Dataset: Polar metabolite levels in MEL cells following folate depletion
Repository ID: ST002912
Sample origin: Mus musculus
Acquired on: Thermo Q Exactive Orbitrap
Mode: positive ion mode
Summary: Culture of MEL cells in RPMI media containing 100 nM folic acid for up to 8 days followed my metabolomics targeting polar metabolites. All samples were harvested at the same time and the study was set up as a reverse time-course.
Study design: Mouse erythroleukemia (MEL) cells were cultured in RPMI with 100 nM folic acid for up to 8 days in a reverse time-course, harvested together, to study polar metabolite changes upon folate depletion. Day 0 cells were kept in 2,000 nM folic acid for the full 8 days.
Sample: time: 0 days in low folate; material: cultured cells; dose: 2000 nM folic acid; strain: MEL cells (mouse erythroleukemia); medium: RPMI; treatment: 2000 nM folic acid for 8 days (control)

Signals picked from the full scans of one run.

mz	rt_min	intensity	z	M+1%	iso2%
887.267	19.07	2.0e5	-	-	-
537.873	19.07	1.7e5	-	-	-
70.753	19.07	1.6e5	-	-	-
75.200	19.07	1.5e5	-	-	-
80.085	19.07	1.4e5	-	-	-
766.741	19.07	1.3e5	-	-	-
91.421	19.07	1.1e5	-	-	-
290.883	19.07	8.4e4	-	-	-
403.885	19.08	7.7e5	-	-	-
442.900	19.08	6.3e5	-	-	-
274.924	19.08	2.2e5	-	-	-
594.801	19.10	7.8e5	-	-	-
897.756	19.10	7.3e5	-	-	-
959.756	19.10	7.0e5	-	-	-
815.746	19.10	6.7e5	-	-	-
615.813	19.10	6.3e5	-	-	-
413.872	19.10	6.2e5	-	-	-
793.765	19.10	6.2e5	-	-	-
728.321	19.10	5.2e5	-	-	-
426.868	19.10	5.2e5	-	-	-
812.303	19.10	4.9e5	-	-	-
624.329	19.10	4.8e5	-	-	-
666.321	19.10	4.4e5	2	62	-
747.829	19.10	3.5e5	-	-	-
789.819	19.10	2.9e5	-	-	-
656.831	19.10	2.8e5	-	-	-
862.810	19.10	2.6e5	-	-	-
668.293	19.10	2.4e5	-	-	-
84.964	19.10	2.4e5	-	-	-
540.348	19.10	2.2e5	-	-	-
72.758	19.10	2.2e5	-	-	-
562.329	19.10	1.8e5	-	-	-
688.302	19.10	1.7e5	-	-	-
500.329	19.10	1.5e5	-	-	-
82.089	19.10	1.5e5	-	-	-
254.932	19.10	1.3e5	-	-	-
91.420	19.10	1.2e5	-	-	-
292.920	19.10	1.1e5	-	-	-
478.347	19.10	9.8e4	-	-	-
334.865	19.10	8.4e4	-	-	-
381.903	19.10	2.8e5	-	-	-
519.823	19.10	1.6e5	-	-	-
709.782	19.12	7.6e5	-	-	-
865.285	19.12	6.6e5	-	-	-
697.320	19.12	6.1e5	-	-	-
888.739	19.12	6.1e5	-	-	-
835.756	19.12	5.8e5	-	-	-
770.312	19.12	5.4e5	-	-	-
700.765	19.12	5.1e5	-	-	-
711.755	19.12	5.0e5	-	-	-
659.776	19.12	4.8e5	-	-	-
549.868	19.12	4.8e5	-	-	-
602.348	19.12	4.6e5	-	-	-
854.293	19.12	4.3e5	2	67	-
834.285	19.12	4.3e5	-	-	-
919.737	19.12	4.2e5	-	-	-
106.971	19.12	4.0e5	-	-	-
316.920	19.12	3.7e5	-	-	-
876.276	19.12	3.7e5	-	-	-
689.773	19.12	3.6e5	-	-	-
907.274	19.12	3.5e5	2	137	-
498.356	19.12	3.2e5	-	-	-
772.284	19.12	3.2e5	-	-	-
929.257	19.12	3.1e5	-	-	-
422.884	19.12	3.0e5	-	-	-
75.200	19.12	2.2e5	-	-	-
518.366	19.12	1.8e5	-	-	-
77.643	19.12	1.7e5	-	-	-
79.646	19.12	1.5e5	-	-	-
400.903	19.12	1.4e5	-	-	-
456.365	19.12	1.2e5	-	-	-
467.342	19.12	1.2e5	-	-	-
319.894	19.12	1.1e5	-	-	-
360.922	19.12	1.1e5	-	-	-
644.339	19.14	5.9e5	2	43	-
823.293	19.14	5.8e5	-	-	-
613.338	19.14	5.6e5	-	-	-
582.338	19.14	3.9e5	-	-	-
896.284	19.14	3.8e5	-	-	-
750.302	19.14	3.7e5	2	58	-
719.302	19.14	3.5e5	-	-	-
803.285	19.14	3.5e5	-	-	-
843.301	19.14	2.8e5	-	-	-
938.276	19.14	2.7e5	-	-	-
498.830	19.14	2.4e5	-	-	-
591.357	19.14	2.4e5	-	-	-
531.329	19.14	2.3e5	-	-	-
307.896	19.14	1.9e5	-	-	-
467.843	19.14	1.6e5	-	-	-
70.315	19.14	1.6e5	-	-	-
526.830	19.14	1.5e5	-	-	-
82.088	19.14	1.5e5	-	-	-
425.365	19.14	1.4e5	-	-	-
487.365	19.14	1.4e5	-	-	-
401.898	19.14	9.0e4	-	-	-
414.374	19.14	8.0e4	-	-	-
357.908	19.15	2.0e5	-	-	-
621.855	19.17	8.1e5	-	-	-
950.737	19.17	8.1e5	-	-	-
398.884	19.17	7.9e5	-	-	-
448.850	19.17	7.4e5	-	-	-
655.831	19.17	7.3e5	-	-	-
910.721	19.17	6.8e5	-	-	-
571.849	19.17	6.5e5	1	44	-
477.846	19.17	6.5e5	-	-	-
128.914	19.17	5.9e5	-	-	-
990.757	19.17	5.8e5	-	-	-
170.950	19.17	4.8e5	-	-	-
675.338	19.17	4.7e5	-	-	-
551.339	19.17	3.4e5	-	-	-
795.737	19.17	3.2e5	-	-	-
979.764	19.17	3.1e5	-	-	-
949.265	19.17	2.8e5	-	-	-
647.782	19.17	2.3e5	-	-	-
436.356	19.17	2.0e5	-	-	-
356.913	19.17	1.7e5	-	-	-
553.311	19.17	1.6e5	-	-	-
72.757	19.17	1.6e5	-	-	-
462.877	19.17	1.2e5	-	-	-
433.329	19.17	1.2e5	-	-	-
440.829	19.17	8.4e4	-	-	-
234.930	19.19	8.0e5	-	-	-
487.842	19.19	8.0e5	-	-	-
740.783	19.19	7.9e5	-	-	-
932.702	19.19	7.5e5	-	-	-
663.846	19.19	6.9e5	-	-	-
633.849	19.19	6.2e5	-	-	-
455.864	19.19	6.1e5	-	-	-
705.837	19.19	5.2e5	-	-	-
625.801	19.19	5.2e5	-	-	-
404.886	19.19	5.1e5	-	-	-
655.330	19.19	5.1e5	-	-	-
762.765	19.19	4.9e5	-	-	-
413.859	19.19	4.8e5	-	-	-
677.311	19.19	4.6e5	-	-	-
739.311	19.19	4.6e5	2	115	-
837.727	19.19	4.6e5	-	-	-
317.915	19.19	4.6e5	-	-	-
708.311	19.19	4.5e5	-	-	-
761.293	19.19	4.2e5	-	-	-
274.925	19.19	4.2e5	-	-	-
697.821	19.19	4.0e5	-	-	-
413.265	19.19	3.6e5	-	-	-
773.755	19.19	3.6e5	-	-	-
728.821	19.19	3.4e5	-	-	-
447.347	19.19	3.2e5	-	-	-
129.002	19.19	3.0e5	-	-	-
700.796	19.19	3.0e5	-	-	-
731.760	19.19	2.7e5	-	-	-
960.256	19.19	2.6e5	-	-	-
423.879	19.19	2.5e5	-	-	-
876.776	19.19	2.2e5	-	-	-
484.843	19.19	2.2e5	-	-	-
70.315	19.19	2.0e5	-	-	-
340.899	19.19	1.7e5	-	-	-
73.196	19.19	1.5e5	-	-	-
274.789	19.19	1.5e5	-	-	-
127.969	19.19	1.4e5	-	-	-
529.842	19.19	1.2e5	-	-	-
531.814	19.19	1.2e5	-	-	-
524.836	19.19	9.4e4	-	-	-
498.857	19.19	8.2e4	-	-	-
870.701	19.21	5.5e5	-	-	-
675.838	19.21	3.6e5	-	-	-
593.806	19.21	3.4e5	-	-	-
520.338	19.21	3.0e5	-	-	-
602.848	19.21	2.8e5	-	-	-
976.664	19.21	2.6e5	-	-	-
91.743	19.21	2.5e5	-	-	-
316.188	19.21	1.1e5	-	-	-
102.128	19.21	1.1e5	-	-	-
234.908	19.24	7.0e5	-	-	-
554.814	19.24	5.3e5	-	-	-
877.747	19.24	4.9e5	-	-	-
633.348	19.24	4.2e5	-	-	-
941.719	19.24	3.6e5	-	-	-
846.745	19.24	2.7e5	-	-	-
635.321	19.24	2.3e5	-	-	-
382.904	19.24	2.2e5	-	-	-
899.728	19.24	2.0e5	-	-	-
463.872	19.24	1.9e5	-	-	-
418.871	19.24	1.9e5	-	-	-
77.642	19.24	1.4e5	-	-	-
857.737	19.24	1.3e5	-	-	-
352.899	19.24	9.8e4	-	-	-
359.895	19.24	9.4e4	-	-	-
360.896	19.24	7.2e4	-	-	-
169.949	19.26	6.5e5	-	-	-
168.940	19.26	2.9e5	-	-	-
781.803	19.26	2.8e5	-	-	-
827.740	19.26	2.5e5	-	-	-
529.357	19.26	2.4e5	-	-	-
546.793	19.26	1.9e5	-	-	-
634.849	19.26	1.7e5	-	-	-
718.832	19.26	1.5e5	-	-	-
615.312	19.26	1.4e5	-	-	-
519.822	19.26	1.3e5	-	-	-
292.920	19.26	1.2e5	-	-	-
433.882	19.26	1.1e5	-	-	-
340.854	19.26	1.0e5	-	-	-
489.338	19.26	9.2e4	-	-	-
128.905	19.29	3.5e5	-	-	-
579.864	19.29	2.9e5	-	-	-
253.931	19.29	1.8e5	-	-	-
540.848	19.29	1.4e5	-	-	-
480.821	19.29	1.1e5	-	-	-
401.897	19.29	9.6e4	-	-	-
263.146	19.29	9.3e4	-	-	-
128.960	19.31	7.3e5	-	-	-
730.294	19.31	2.1e5	-	-	-
518.365	19.31	1.0e5	-	-	-
254.932	19.31	9.7e4	-	-	-
331.002	19.31	7.3e4	-	-	-
128.993	19.33	4.5e5	-	-	-
128.937	19.33	1.8e5	-	-	-
162.953	19.33	1.6e5	-	-	-
128.964	19.33	1.5e5	-	-	-
128.970	19.33	1.3e5	-	-	-
358.881	19.33	1.2e5	-	-	-
414.375	19.33	1.0e5	-	-	-
292.907	19.33	9.7e4	-	-	-
290.123	19.34	7.4e4	-	-	-
234.077	19.36	5.5e5	-	-	-
128.914	19.36	4.4e5	-	-	-
856.265	19.36	1.6e5	-	-	-
550.816	19.36	1.2e5	-	-	-
443.837	19.36	1.1e5	-	-	-
542.821	19.36	1.0e5	-	-	-
274.790	19.36	9.9e4	-	-	-
235.037	19.36	7.5e4	-	-	-
256.059	19.36	6.9e4	-	-	-
422.869	19.36	6.8e4	-	-	-
338.887	19.36	6.6e4	-	-	-
272.915	19.36	5.7e4	-	-	-
292.141	19.36	5.6e4	-	-	-
128.962	19.38	3.3e5	-	-	-
274.897	19.38	2.8e5	-	-	-
616.813	19.38	1.1e5	-	-	-
274.890	19.38	1.0e5	-	-	-
394.365	19.38	7.3e4	-	-	-
444.850	19.40	1.8e5	-	-	-
318.880	19.40	1.2e5	-	-	-
316.188	19.40	1.2e5	-	-	-
378.905	19.40	1.0e5	-	-	-
296.051	19.40	7.1e4	-	-	-
518.366	19.40	6.4e4	-	-	-
334.865	19.43	7.5e4	-	-	-
446.813	19.43	6.5e4	-	-	-
529.357	19.43	6.3e4	-	-	-
253.923	19.43	5.7e4	-	-	-
352.899	19.43	8.0e4	-	-	-
113.107	19.45	5.7e5	-	-	-
286.928	19.45	2.1e5	-	-	-
316.905	19.45	7.9e4	-	-	-
96.957	19.45	7.2e4	-	-	-
547.832	19.45	7.1e4	-	-	-
376.859	19.45	5.6e4	-	-	-
582.272	19.48	2.8e5	-	-	-
378.879	19.48	2.8e5	-	-	-
206.943	19.48	2.3e5	-	-	-
128.905	19.48	1.8e5	-	-	-
735.807	19.48	8.1e4	-	-	-
274.890	19.48	7.6e4	-	-	-
319.894	19.48	7.1e4	-	-	-
609.833	19.48	6.0e4	-	-	-
226.936	19.48	5.8e4	-	-	-
162.929	19.50	3.3e5	-	-	-
180.964	19.50	2.8e5	-	-	-
128.962	19.50	1.4e5	-	-	-
693.814	19.50	7.6e4	-	-	-
217.104	19.50	6.9e4	-	-	-
78.956	19.52	6.0e5	-	-	-
140.971	19.52	5.2e5	-	-	-
505.842	19.52	5.8e4	-	-	-
568.784	19.55	2.9e5	-	-	-
652.766	19.55	1.6e5	-	-	-
692.783	19.55	1.5e5	-	-	-
128.994	19.55	1.5e5	-	-	-
736.748	19.55	8.2e4	-	-	-
682.823	19.55	7.5e4	-	-	-
74.060	19.55	6.0e4	-	-	-
462.820	19.57	6.0e5	1	6	7
440.838	19.57	4.1e5	1	3	-
396.874	19.57	3.4e5	1	3	-
502.812	19.57	3.2e5	-	-	-
480.856	19.57	3.1e5	1	4	8
268.902	19.57	3.0e5	-	-	-
502.838	19.57	2.4e5	1	10	-
524.820	19.57	2.2e5	-	-	-
586.821	19.57	2.1e5	-	-	-
564.838	19.57	2.1e5	-	-	-
630.783	19.57	1.9e5	-	-	-
292.882	19.57	1.8e5	-	-	-
546.803	19.57	1.6e5	-	-	-
608.802	19.57	1.6e5	-	-	-
670.803	19.57	1.5e5	-	-	-
674.746	19.57	1.3e5	-	-	-
732.802	19.57	1.1e5	-	-	-
608.776	19.57	1.0e5	-	-	-
714.766	19.57	8.6e4	-	-	-
838.765	19.57	8.4e4	-	-	-
754.782	19.57	8.3e4	-	-	-
798.747	19.57	8.0e4	-	-	-
398.846	19.57	8.0e4	-	-	-
330.876	19.57	7.4e4	-	-	-
291.887	19.57	7.4e4	1	33	-
418.856	19.58	5.2e5	1	9	7
648.821	19.59	1.5e5	-	-	-
328.880	19.59	6.8e4	-	-	-
312.892	19.62	7.4e5	1	4	9
542.857	19.62	3.4e5	-	-	-
224.912	19.62	3.2e5	-	-	-
228.909	19.62	2.0e5	-	-	-
584.758	19.62	1.2e5	-	-	-
184.073	19.62	1.1e5	-	-	-
374.892	19.62	9.3e4	-	-	-
562.776	19.62	8.9e4	-	-	-
112.112	19.62	7.8e4	-	-	-
646.757	19.62	6.5e4	-	-	-
394.853	19.62	6.1e4	-	-	-
708.757	19.62	5.9e4	-	-	-
540.794	19.62	8.1e4	-	-	-
412.822	19.64	4.6e5	1	2	11
478.794	19.64	3.4e5	-	-	-
434.830	19.64	2.5e5	1	3	13
456.812	19.64	2.0e5	1	2	-
558.830	19.64	1.8e5	-	-	-
518.812	19.64	1.4e5	-	-	-
580.812	19.64	1.4e5	-	-	-
518.787	19.64	1.2e5	-	-	-
600.732	19.64	1.0e5	-	-	-
602.794	19.64	9.9e4	-	-	-
534.761	19.64	9.1e4	-	-	-
664.792	19.64	7.6e4	-	-	-
624.775	19.64	7.2e4	-	-	-
624.749	19.64	6.0e4	-	-	-
668.740	19.64	5.5e4	-	-	-
372.829	19.65	7.7e5	1	5	11
500.869	19.65	8.1e4	-	-	-
350.847	19.67	6.4e5	1	4	14
412.848	19.67	1.8e5	-	-	-
222.917	19.67	1.5e5	-	-	-
496.830	19.67	1.2e5	-	-	-
534.785	19.67	9.8e4	-	-	-
284.867	19.67	8.6e4	-	-	-
596.786	19.67	8.1e4	-	-	-
330.863	19.67	7.5e4	-	-	-
618.767	19.67	7.5e4	-	-	-
702.749	19.67	6.7e4	-	-	-
578.751	19.67	6.3e4	-	-	-
496.766	19.67	6.2e4	-	-	-
428.796	19.67	2.7e5	-	-	-
494.768	19.67	2.3e5	-	-	-
284.876	19.67	1.4e5	-	-	-
328.865	19.69	4.7e5	-	-	-
80.954	19.69	2.1e5	-	-	-
244.883	19.69	1.9e5	-	-	-
574.804	19.69	1.9e5	-	-	-
156.945	19.69	1.9e5	-	-	-
218.895	19.69	1.6e5	-	-	-
472.786	19.69	1.4e5	-	-	-
243.980	19.69	1.3e5	-	-	-
196.938	19.69	9.1e4	-	-	-
240.886	19.69	8.2e4	-	-	-
550.735	19.69	7.6e4	-	-	-
616.705	19.69	7.6e4	-	-	-
634.741	19.69	7.3e4	-	-	-
430.794	19.69	6.3e4	-	-	-
632.679	19.69	6.0e4	-	-	-
450.804	19.70	1.7e5	-	-	-
202.892	19.72	5.8e5	-	-	-
388.803	19.72	4.8e5	1	2	24
510.742	19.72	1.8e5	-	-	-
178.903	19.72	1.6e5	-	-	-
512.804	19.72	1.3e5	-	-	-
612.759	19.72	8.9e4	-	-	-
550.759	19.72	8.2e4	-	-	-
490.822	19.72	6.6e4	-	-	-
182.925	19.72	6.4e4	-	-	-
366.821	19.72	4.8e5	-	-	-
444.770	19.72	1.7e5	-	-	-
526.716	19.72	1.3e5	-	-	-
488.760	19.72	1.3e5	-	-	-
368.819	19.72	9.6e4	-	-	-
96.928	19.74	6.1e5	-	-	-
428.821	19.74	1.9e5	-	-	-
144.933	19.74	1.1e5	-	-	-
300.840	19.74	7.2e4	-	-	-
304.862	19.74	6.7e4	-	-	-
588.716	19.74	6.3e4	-	-	-
404.777	19.74	3.3e5	-	-	-
466.778	19.76	2.1e5	-	-	-
590.778	19.76	1.8e5	-	-	-
406.775	19.76	1.4e5	-	-	-
346.837	19.76	1.1e5	-	-	-
316.814	19.76	9.2e4	-	-	-
530.776	19.76	5.9e4	-	-	-
544.688	19.76	5.8e4	-	-	-
528.714	19.76	5.7e4	-	-	-
712.715	19.76	5.7e4	-	-	-
